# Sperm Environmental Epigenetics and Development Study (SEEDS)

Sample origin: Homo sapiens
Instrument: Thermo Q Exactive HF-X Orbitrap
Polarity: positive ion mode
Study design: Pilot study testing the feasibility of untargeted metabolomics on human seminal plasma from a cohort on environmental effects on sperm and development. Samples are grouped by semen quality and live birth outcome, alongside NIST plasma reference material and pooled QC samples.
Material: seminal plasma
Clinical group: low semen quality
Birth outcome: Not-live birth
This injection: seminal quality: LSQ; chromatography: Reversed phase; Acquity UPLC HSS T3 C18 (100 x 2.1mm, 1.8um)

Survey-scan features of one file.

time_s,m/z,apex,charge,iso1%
122,362.8439,2.7e6,3,62
122,207.0177,2.6e6,-,-
122,97.0285,2.1e6,-,-
122,338.1690,1.1e6,-,-
122,179.0228,7.7e5,-,-
122,336.1052,7.2e5,-,-
122,326.1821,7.0e5,-,-
123,127.0367,2.2e7,-,-
123,350.8406,1.7e7,3,55
123,73.0649,1.2e7,-,-
123,314.1233,8.9e6,1,14
123,87.0805,3.9e6,-,-
123,229.1240,3.6e6,2,19
123,140.0684,2.4e6,-,-
123,358.1132,1.8e6,-,-
123,259.0925,1.2e6,-,-
123,311.1237,8.1e5,-,-
123,272.3848,7.5e5,-,-
123,97.0397,7.4e5,-,-
123,152.0707,7.1e5,-,-
123,257.6346,6.6e5,-,-
125,102.9703,1.3e7,-,-
125,86.0601,6.6e6,-,-
125,91.0391,4.9e6,-,-
125,266.6399,3.0e6,2,28
125,415.6923,2.8e6,2,34
125,108.0422,2.6e6,-,-
125,415.9431,2.1e6,2,27
125,286.1261,9.0e5,-,-
126,145.0497,2.0e7,1,9
126,120.9809,9.9e6,-,-
126,90.9478,4.1e6,-,-
126,210.1126,1.2e6,-,-
126,496.9237,9.3e5,3,104
126,138.9538,8.8e5,-,-
126,553.9211,8.5e5,3,95
128,258.1336,1.7e7,1,12
128,167.0316,4.9e6,-,-
128,127.0391,4.5e6,-,-
128,372.9443,4.4e6,2,26
128,373.1951,3.6e6,-,-
128,230.1387,3.0e6,1,12
128,99.0441,2.5e6,-,-
128,204.1232,2.2e6,-,-
128,130.9820,1.1e6,-,-
128,294.1446,1.0e6,-,-
128,294.1625,7.5e5,-,-
128,128.1071,7.1e5,-,-
128,192.1020,7.0e5,-,-
128,229.0019,6.9e5,-,-
129,193.0682,1.1e7,-,-
129,238.0935,6.3e6,-,-
129,183.0266,1.7e6,-,-
129,73.5372,1.2e6,-,-
129,217.0020,1.0e6,-,-
129,240.1392,6.8e5,-,-
129,388.1214,6.8e5,-,-
131,85.0285,9.2e6,-,-
131,238.1074,2.2e6,-,-
131,159.0653,2.1e6,-,-
131,212.1282,1.7e6,-,-
131,144.1021,1.7e6,-,-
131,135.9455,1.2e6,-,-
131,248.1493,1.2e6,-,-
131,123.9456,1.1e6,-,-
131,219.1359,1.1e6,-,-
131,73.5379,6.6e5,-,-
132,149.9612,7.4e6,-,-
132,148.9759,2.4e6,-,-
132,172.9926,2.0e6,-,-
132,198.1126,1.5e6,-,-
132,157.0473,1.4e6,-,-
132,129.0184,1.2e6,-,-
132,240.1205,1.2e6,-,-
132,254.1023,1.2e6,-,-
132,185.0422,1.1e6,-,-
132,89.0598,1.0e6,-,-
132,153.9561,8.7e5,-,-
133,394.7024,1.1e7,2,37
133,136.9533,9.8e6,-,-
133,394.9532,8.8e6,-,-
133,118.9428,6.7e6,-,-
133,144.9976,2.7e6,-,-
133,525.9347,2.6e6,3,79
133,661.3160,2.5e6,-,-
133,346.1721,2.0e6,-,-
133,177.9562,1.8e6,-,-
133,164.9483,1.8e6,-,-
133,129.0660,1.4e6,-,-
133,233.7589,1.2e6,-,-
133,357.6169,9.9e5,-,-
133,125.9612,9.1e5,-,-
133,342.1522,9.0e5,-,-
133,275.1238,8.4e5,-,-
133,105.9349,8.2e5,-,-
133,217.1058,7.9e5,-,-
133,146.9376,7.7e5,-,-
135,120.9810,9.9e6,-,-
135,167.9717,2.6e6,-,-
135,101.0962,2.4e6,-,-
135,350.1347,1.8e6,2,28
135,108.9584,1.4e6,-,-
135,161.0122,1.4e6,-,-
135,176.9846,1.4e6,-,-
135,330.1590,1.2e6,-,-
135,358.1208,1.1e6,-,-
135,395.4547,1.1e6,-,-
135,97.0077,7.8e5,-,-
135,105.0034,6.8e5,-,-
136,118.1227,1.6e7,-,-
136,189.0072,6.4e6,-,-
136,204.9795,5.0e6,-,-
136,98.9843,4.4e6,-,-
136,127.0368,2.9e6,-,-
136,207.0178,2.5e6,-,-
136,124.0373,1.2e6,-,-
136,403.2064,9.4e5,-,-
136,107.9505,7.7e5,-,-
136,221.9823,7.6e5,-,-
136,246.0948,7.2e5,-,-
139,545.7319,8.8e6,2,50
139,444.2123,4.2e6,2,36
139,206.1177,3.3e6,-,-
139,444.4632,3.0e6,-,-
139,355.7717,9.8e5,-,-
139,376.8055,9.0e5,-,-
139,592.2822,8.8e5,-,-
139,127.0504,8.0e5,-,-
140,239.1027,1.3e7,-,-
142,546.2529,1.6e7,3,81
142,102.9704,1.5e7,-,-
142,410.6931,7.4e6,-,-
142,276.4451,7.4e6,3,36
142,789.3747,6.3e6,-,-
142,406.1815,4.7e6,-,-
142,91.0391,4.1e6,-,-
142,386.1852,3.8e6,-,-
142,234.1337,2.8e6,-,-
142,281.7692,2.4e6,-,-
142,730.3125,2.1e6,-,-
142,384.6329,8.7e5,-,-
142,254.7855,8.7e5,-,-
142,259.6265,8.5e5,-,-
142,262.0818,7.1e5,-,-
143,256.7577,2.7e6,3,35
143,358.5748,1.9e6,-,-
143,376.6503,1.7e6,-,-
143,204.1232,1.2e6,-,-
143,119.1262,1.1e6,-,-
143,161.9729,7.7e5,-,-
143,392.6190,7.0e5,-,-
145,230.1137,1.9e7,-,-
145,376.1750,5.4e6,-,-
145,376.4258,3.7e6,-,-
145,254.1023,2.2e6,-,-
145,124.0393,9.6e5,-,-
145,358.7754,8.8e5,-,-
145,472.1931,7.8e5,-,-
146,516.5752,1.4e7,-,-
146,418.1933,4.8e6,-,-
146,310.1471,4.8e6,-,-
146,381.1567,4.1e6,-,-
146,744.3282,4.0e6,1,29
146,383.6583,3.2e6,2,25
146,261.4295,3.1e6,3,34
146,447.7161,2.9e6,2,37
146,358.3742,2.9e6,-,-
146,386.6773,2.8e6,-,-
146,408.8863,2.5e6,-,-
146,447.9669,2.3e6,-,-
146,143.0341,2.0e6,-,-
146,295.8069,1.6e6,3,39
146,391.6406,1.4e6,-,-
146,399.6269,1.3e6,2,70
146,399.1230,1.0e6,-,-
146,93.1651,9.0e5,-,-
146,596.6195,8.4e5,-,-
146,98.9198,8.1e5,-,-
146,100.0757,6.6e5,-,-
147,479.2275,1.8e7,3,67
147,366.6798,1.2e7,2,29
147,360.4242,4.5e6,-,-
147,210.6522,3.3e6,-,-
147,326.4930,2.4e6,-,-
147,420.2970,1.4e6,-,-
147,349.6406,1.4e6,-,-
149,406.7133,6.8e6,-,-
149,406.9640,5.6e6,-,-
149,306.1659,2.6e6,-,-
149,503.2100,2.4e6,-,-
149,541.9491,1.9e6,-,-
150,427.6948,1.8e6,-,-
150,178.9639,1.3e6,-,-
150,199.1078,1.1e6,-,-
151,252.6136,2.3e7,-,-
151,146.0812,9.7e6,-,-
151,130.9654,1.5e6,-,-
151,427.9456,1.3e6,-,-
151,304.1472,1.0e6,-,-
151,160.0758,8.7e5,-,-
